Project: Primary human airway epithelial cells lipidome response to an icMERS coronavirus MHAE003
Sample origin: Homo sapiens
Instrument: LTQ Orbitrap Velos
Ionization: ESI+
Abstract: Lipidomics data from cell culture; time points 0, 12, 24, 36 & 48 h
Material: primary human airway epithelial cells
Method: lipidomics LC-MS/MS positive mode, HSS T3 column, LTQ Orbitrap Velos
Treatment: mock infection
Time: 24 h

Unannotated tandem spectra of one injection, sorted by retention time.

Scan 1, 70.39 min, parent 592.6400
TOP [above 50% of base peak]: 574.855

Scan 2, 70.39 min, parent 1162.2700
TOP [above 50% of base peak]: 580.638; 581.641; 582.645

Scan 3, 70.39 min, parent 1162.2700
TOP [above 50% of base peak]: 581.845
HIGH [20-50%]: 580.860; 582.825

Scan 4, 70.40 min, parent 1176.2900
TOP [above 50% of base peak]: 581.642; 594.654; 595.657
HIGH [20-50%]: 580.638; 582.645; 596.660
MID [5-20%]: 282.315; 283.318; 296.332; 297.334; 324.362; 325.366; 352.393; 353.397; 563.630; 577.646
LOW [below 5%]: 268.299

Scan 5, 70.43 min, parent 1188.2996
TOP [above 50% of base peak]: 580.639; 608.669
MID [5-20%]: 594.654

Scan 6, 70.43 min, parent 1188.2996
TOP [above 50% of base peak]: 580.837; 608.865
MID [5-20%]: 594.859

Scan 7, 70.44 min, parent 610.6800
TOP [above 50% of base peak]: 592.063
MID [5-20%]: 352.696; 353.677

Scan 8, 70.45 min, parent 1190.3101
TOP [above 50% of base peak]: 581.641; 609.672; 610.676
HIGH [20-50%]: 580.638; 582.644; 608.669
MID [5-20%]: 296.331; 297.334; 324.361; 325.366; 352.393; 353.397; 563.631; 591.661; 595.657
LOW [below 5%]: 594.653; 596.656

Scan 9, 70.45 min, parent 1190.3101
TOP [above 50% of base peak]: 580.928; 581.891; 609.924; 610.898
HIGH [20-50%]: 582.861; 608.938
MID [5-20%]: 595.917
LOW [below 5%]: 594.901; 596.943

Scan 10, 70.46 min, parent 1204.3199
TOP [above 50% of base peak]: 594.946; 595.911; 608.953; 609.921
HIGH [20-50%]: 596.893; 610.872

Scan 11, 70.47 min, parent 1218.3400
TOP [above 50% of base peak]: 608.669; 609.673; 610.677

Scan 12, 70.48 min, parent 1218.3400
TOP [above 50% of base peak]: 608.960; 609.915
HIGH [20-50%]: 610.856

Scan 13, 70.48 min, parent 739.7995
TOP [above 50% of base peak]: 609.674
MID [5-20%]: 132.138; 608.670

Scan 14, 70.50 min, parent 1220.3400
TOP [above 50% of base peak]: 609.673; 610.677; 611.680
MID [5-20%]: 608.670; 612.683

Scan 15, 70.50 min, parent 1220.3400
TOP [above 50% of base peak]: 609.956; 610.909; 611.863
MID [5-20%]: 608.947; 612.840

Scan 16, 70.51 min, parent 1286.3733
TOP [above 50% of base peak]: 323.331; 608.669
HIGH [20-50%]: 678.709
MID [5-20%]: 356.387

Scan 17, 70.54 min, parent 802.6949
TOP [above 50% of base peak]: 608.897; 746.947
HIGH [20-50%]: 546.655; 785.093
MID [5-20%]: 545.757; 573.768; 574.638; 745.942; 766.933; 785.997
LOW [below 5%]: 661.817; 775.279

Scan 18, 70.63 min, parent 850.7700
TOP [above 50% of base peak]: 550.691; 551.666
HIGH [20-50%]: 549.694; 576.725; 577.683; 578.718; 579.702; 604.733; 605.728; 833.990
MID [5-20%]: 575.658; 603.829; 833.226

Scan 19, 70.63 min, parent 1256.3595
TOP [above 50% of base peak]: 609.035; 670.693; 680.577; 684.782; 695.654; 839.212; 870.908
HIGH [20-50%]: 373.762; 561.577; 589.875; 611.300; 631.794; 649.215; 920.052; 969.211
MID [5-20%]: 297.224; 405.875; 717.472; 719.714; 758.060; 895.078; 963.627

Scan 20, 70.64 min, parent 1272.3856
TOP [above 50% of base peak]: 664.915
HIGH [20-50%]: 609.112
MID [5-20%]: 665.662; 669.880; 980.096
LOW [below 5%]: 761.340

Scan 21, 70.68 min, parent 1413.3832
TOP [above 50% of base peak]: 805.117; 806.176; 1369.584
HIGH [20-50%]: 588.681; 707.645; 849.859; 853.033; 1052.128; 1343.638; 1367.857; 1395.735
MID [5-20%]: 578.804; 610.103; 804.287; 809.108; 819.107; 894.311; 983.812; 1149.028; 1311.341; 1356.000; 1382.581

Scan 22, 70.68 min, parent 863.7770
TOP [above 50% of base peak]: 550.591; 590.663; 606.654; 844.920; 845.919
HIGH [20-50%]: 296.328; 551.597; 591.666; 592.623; 607.657; 751.609; 807.682
MID [5-20%]: 95.086; 166.114; 325.040; 377.457; 594.664; 612.816; 622.792; 796.660; 833.102

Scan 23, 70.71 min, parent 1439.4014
TOP [above 50% of base peak]: 833.273
MID [5-20%]: 832.242; 838.108; 1091.468; 1213.967; 1287.651; 1381.231
LOW [below 5%]: 525.821; 580.999; 681.868; 1300.496; 1423.388

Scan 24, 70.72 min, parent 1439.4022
TOP [above 50% of base peak]: 814.173; 850.680; 851.801; 877.856; 1209.398; 1345.633; 1351.603; 1421.920
HIGH [20-50%]: 609.841; 793.082; 812.045; 812.948; 854.933; 879.165; 893.969; 1292.925; 1365.434; 1378.500; 1380.098; 1388.571; 1393.570; 1398.502

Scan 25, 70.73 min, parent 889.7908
TOP [above 50% of base peak]: 872.412; 873.110
HIGH [20-50%]: 551.788; 575.712; 589.736; 590.839; 592.745; 604.843; 855.126; 871.334
MID [5-20%]: 533.796; 564.801; 576.682; 588.790; 591.870; 603.884; 606.206; 615.816; 617.847; 618.793; 832.370; 834.122

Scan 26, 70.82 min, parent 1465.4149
TOP [above 50% of base peak]: 904.258; 1235.401; 1419.671; 1447.718; 1448.768
HIGH [20-50%]: 608.958; 609.933; 839.054; 855.106; 858.334; 863.173; 865.066; 878.154; 878.965; 880.736; 888.997; 931.652; 1307.498; 1371.442; 1375.952; 1391.066; 1405.623

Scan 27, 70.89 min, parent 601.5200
TOP [above 50% of base peak]: 527.761; 545.672
HIGH [20-50%]: 583.741
MID [5-20%]: 133.161; 145.186; 159.127; 163.182; 165.145; 245.273; 293.343; 320.178; 321.392; 405.664; 411.466; 414.391; 461.670; 463.415; 471.552; 546.279; 553.851; 565.904; 582.829

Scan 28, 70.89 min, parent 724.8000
TOP [above 50% of base peak]: 117.139; 201.127
HIGH [20-50%]: 202.131
MID [5-20%]: 173.096
LOW [below 5%]: 103.994; 107.951; 220.142; 222.085; 404.702; 426.954; 435.777; 603.857; 638.727

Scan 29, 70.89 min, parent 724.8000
TOP [above 50% of base peak]: 201.217
HIGH [20-50%]: 608.020; 706.884; 707.993
MID [5-20%]: 364.407; 473.697; 523.034; 525.888; 608.981; 609.881; 664.997; 688.726

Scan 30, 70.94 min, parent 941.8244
TOP [above 50% of base peak]: 924.194
HIGH [20-50%]: 886.122; 923.200; 925.166
MID [5-20%]: 478.775; 598.981; 605.756; 642.928; 659.091; 752.090; 868.028; 881.578; 882.370; 883.503; 884.235; 896.423; 906.287; 907.109; 910.459; 914.355
LOW [below 5%]: 800.062; 840.280

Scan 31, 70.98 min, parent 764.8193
TOP [above 50% of base peak]: 730.015; 748.016
HIGH [20-50%]: 747.078
MID [5-20%]: 608.900; 689.267; 690.053; 712.049; 729.216; 746.226
LOW [below 5%]: 706.981; 709.826; 733.002

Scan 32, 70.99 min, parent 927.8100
TOP [above 50% of base peak]: 911.053
HIGH [20-50%]: 627.758; 628.750; 630.769; 910.125
MID [5-20%]: 601.741; 602.735; 603.728; 604.743; 629.760; 656.808; 893.056; 909.365
LOW [below 5%]: 605.725; 655.805; 892.127

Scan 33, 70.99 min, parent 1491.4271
TOP [above 50% of base peak]: 864.107; 884.210; 1448.676; 1471.240; 1474.413
HIGH [20-50%]: 347.251; 611.955; 766.036; 878.891; 881.946; 885.371; 890.043; 932.143; 1215.905; 1346.549; 1358.908; 1417.930; 1432.872; 1434.719; 1445.006; 1459.570; 1475.934

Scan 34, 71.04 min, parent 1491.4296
TOP [above 50% of base peak]: 608.967; 882.419; 1473.725
HIGH [20-50%]: 764.829; 849.158; 852.119; 863.851; 879.931; 880.980; 881.643; 884.334; 891.021; 892.904; 904.102; 930.019; 940.216; 1200.398; 1233.620; 1243.966; 1354.620; 1379.573; 1455.757

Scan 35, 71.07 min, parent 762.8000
TOP [above 50% of base peak]: 184.073
MID [5-20%]: 185.076; 186.077; 744.796
LOW [below 5%]: 203.138

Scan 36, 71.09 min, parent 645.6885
TOP [above 50% of base peak]: 627.840
MID [5-20%]: 407.658; 421.709; 435.668; 449.731; 463.713; 477.757; 491.753; 505.754; 519.838; 533.731; 547.786; 561.782; 575.955; 587.736; 589.862; 609.884
LOW [below 5%]: 193.219; 501.824

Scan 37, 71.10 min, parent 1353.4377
TOP [above 50% of base peak]: 748.792; 769.094; 793.030; 1293.931; 1335.577
HIGH [20-50%]: 560.055; 693.842; 724.917; 725.885; 745.957; 766.999; 767.890; 776.971; 794.947; 796.022; 1087.099; 1141.328; 1295.671; 1321.756; 1336.651
MID [5-20%]: 726.964; 750.950

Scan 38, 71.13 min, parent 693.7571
TOP [above 50% of base peak]: 171.113; 300.328; 356.389; 357.391
HIGH [20-50%]: 124.112; 174.122; 203.139; 216.095; 301.328; 359.783; 379.925; 420.036; 594.754; 614.673; 632.573; 646.333

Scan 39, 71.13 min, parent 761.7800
TOP [above 50% of base peak]: 184.073
MID [5-20%]: 185.077

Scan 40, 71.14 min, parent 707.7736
TOP [above 50% of base peak]: 688.926; 689.958; 691.032
MID [5-20%]: 171.211; 382.420; 451.033; 577.863; 608.939; 618.886; 620.908; 622.910; 623.928; 646.943; 647.961; 650.208; 651.732; 660.925; 662.018; 664.376; 672.972; 677.912; 679.883

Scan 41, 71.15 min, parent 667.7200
TOP [above 50% of base peak]: 649.913
HIGH [20-50%]: 611.800; 649.015; 650.885
MID [5-20%]: 247.269; 354.660; 415.374; 453.694; 567.671; 579.900; 603.963; 607.914; 608.880; 622.135

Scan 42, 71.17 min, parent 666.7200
TOP [above 50% of base peak]: 356.388; 357.392
HIGH [20-50%]: 352.394; 353.395; 358.395
MID [5-20%]: 123.160; 146.150; 256.841; 267.247; 272.297; 282.316; 339.379; 354.372; 394.303; 447.389; 522.137; 647.726; 648.747; 650.737

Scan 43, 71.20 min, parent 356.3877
TOP [above 50% of base peak]: 227.290; 238.240; 249.276; 253.273; 276.337; 321.264
HIGH [20-50%]: 113.017; 176.082; 180.079; 201.183; 202.181; 262.244; 265.285; 267.166; 282.132

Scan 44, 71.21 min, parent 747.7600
TOP [above 50% of base peak]: 730.041
HIGH [20-50%]: 606.841
MID [5-20%]: 691.789; 712.101; 729.212; 731.060
LOW [below 5%]: 184.121; 421.680; 477.752; 688.990

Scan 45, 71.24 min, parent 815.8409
TOP [above 50% of base peak]: 798.050
HIGH [20-50%]: 184.160; 759.955
MID [5-20%]: 561.736; 609.918; 756.046; 758.056; 780.107
LOW [below 5%]: 630.873; 799.128; 799.937

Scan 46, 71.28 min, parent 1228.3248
TOP [above 50% of base peak]: 608.932; 620.928
HIGH [20-50%]: 624.723; 625.717
MID [5-20%]: 622.919; 640.727; 652.964; 653.970; 666.880; 667.863; 889.159; 890.150; 1168.577; 1210.567; 1211.429
LOW [below 5%]: 596.733; 607.012; 641.812

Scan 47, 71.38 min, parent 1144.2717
TOP [above 50% of base peak]: 891.881; 1126.408
HIGH [20-50%]: 313.385; 456.547; 534.943; 538.762; 582.669; 946.372; 1056.412; 1058.226; 1070.382; 1084.551; 1088.386; 1127.443
MID [5-20%]: 341.155; 583.758; 585.580; 651.755; 842.441; 940.980; 1096.623; 1098.246

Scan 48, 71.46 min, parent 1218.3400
TOP [above 50% of base peak]: 609.672
HIGH [20-50%]: 608.669; 610.676

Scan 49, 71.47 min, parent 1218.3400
TOP [above 50% of base peak]: 608.920; 609.920; 610.895

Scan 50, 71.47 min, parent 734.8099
TOP [above 50% of base peak]: 734.810
HIGH [20-50%]: 478.534; 506.565
MID [5-20%]: 268.300; 296.331; 534.597; 716.801
LOW [below 5%]: 184.073; 240.268; 422.471; 450.503; 464.519; 479.537; 482.529; 492.549; 507.568; 510.561; 536.612; 562.628; 717.804

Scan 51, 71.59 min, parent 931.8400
TOP [above 50% of base peak]: 630.768; 631.782; 632.765; 914.224; 915.062
HIGH [20-50%]: 603.744; 604.735; 605.729; 606.708
MID [5-20%]: 602.717; 629.763; 633.790; 634.835; 647.710; 895.977; 897.118; 913.458
LOW [below 5%]: 625.781

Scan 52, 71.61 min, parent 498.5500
TOP [above 50% of base peak]: 301.329; 302.332
HIGH [20-50%]: 300.325
MID [5-20%]: 338.379; 339.381; 340.385
LOW [below 5%]: 311.350; 312.354; 479.532

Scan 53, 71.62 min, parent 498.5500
TOP [above 50% of base peak]: 367.684; 480.661
HIGH [20-50%]: 451.826; 452.768; 465.784; 466.813
MID [5-20%]: 153.024; 303.843; 342.762; 370.688; 396.651; 400.411; 410.794; 428.699; 440.518; 450.962; 456.550; 463.947; 465.081; 481.685

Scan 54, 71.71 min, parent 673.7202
TOP [above 50% of base peak]: 655.956
MID [5-20%]: 435.674; 449.766; 463.707; 477.768; 491.674; 505.751; 519.837; 533.861; 547.808; 561.786; 575.864; 589.931; 603.963; 617.964; 655.115; 656.938
LOW [below 5%]: 445.754

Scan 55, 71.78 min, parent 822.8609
TOP [above 50% of base peak]: 523.579; 549.754; 805.007
HIGH [20-50%]: 551.818; 577.829; 758.148; 767.079
MID [5-20%]: 191.242; 551.114; 561.723; 608.893; 718.074; 724.968; 740.151; 753.111; 754.072; 764.953; 766.070; 770.168; 788.127; 806.061
LOW [below 5%]: 774.193

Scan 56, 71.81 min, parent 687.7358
TOP [above 50% of base peak]: 669.971
MID [5-20%]: 421.672; 432.514; 449.660; 463.677; 477.742; 491.708; 505.822; 519.774; 533.757; 547.711; 561.790; 575.891; 589.789; 603.892; 617.900; 631.881; 668.973
LOW [below 5%]: 629.798; 671.133

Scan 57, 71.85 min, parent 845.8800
TOP [above 50% of base peak]: 609.874; 828.150
HIGH [20-50%]: 608.908; 790.118
MID [5-20%]: 561.760; 660.907; 785.754; 788.135; 810.189; 829.184
LOW [below 5%]: 818.378; 827.291

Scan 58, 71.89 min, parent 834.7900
TOP [above 50% of base peak]: 817.222; 818.067
HIGH [20-50%]: 535.797; 561.796; 563.860; 589.831; 816.266
MID [5-20%]: 512.832; 533.739; 534.827; 538.985; 540.046; 549.791; 550.917; 566.832; 567.849; 575.787; 577.001; 577.849; 578.734; 788.202; 799.232

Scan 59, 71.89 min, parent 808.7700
TOP [above 50% of base peak]: 791.040
MID [5-20%]: 535.504; 753.949; 773.173; 774.071; 792.027

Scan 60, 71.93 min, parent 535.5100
TOP [above 50% of base peak]: 517.739
HIGH [20-50%]: 518.851
MID [5-20%]: 135.163; 499.841; 516.838

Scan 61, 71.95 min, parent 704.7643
TOP [above 50% of base peak]: 686.942; 687.958
HIGH [20-50%]: 686.008
MID [5-20%]: 646.928; 668.980; 669.909
LOW [below 5%]: 365.439; 606.917; 648.852; 659.009; 689.956

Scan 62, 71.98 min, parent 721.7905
TOP [above 50% of base peak]: 703.032; 703.969; 704.914
HIGH [20-50%]: 301.343; 314.377
MID [5-20%]: 353.422; 632.992; 652.231; 661.062; 665.915; 676.897

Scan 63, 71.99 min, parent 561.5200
TOP [above 50% of base peak]: 543.730
MID [5-20%]: 237.281
LOW [below 5%]: 505.700
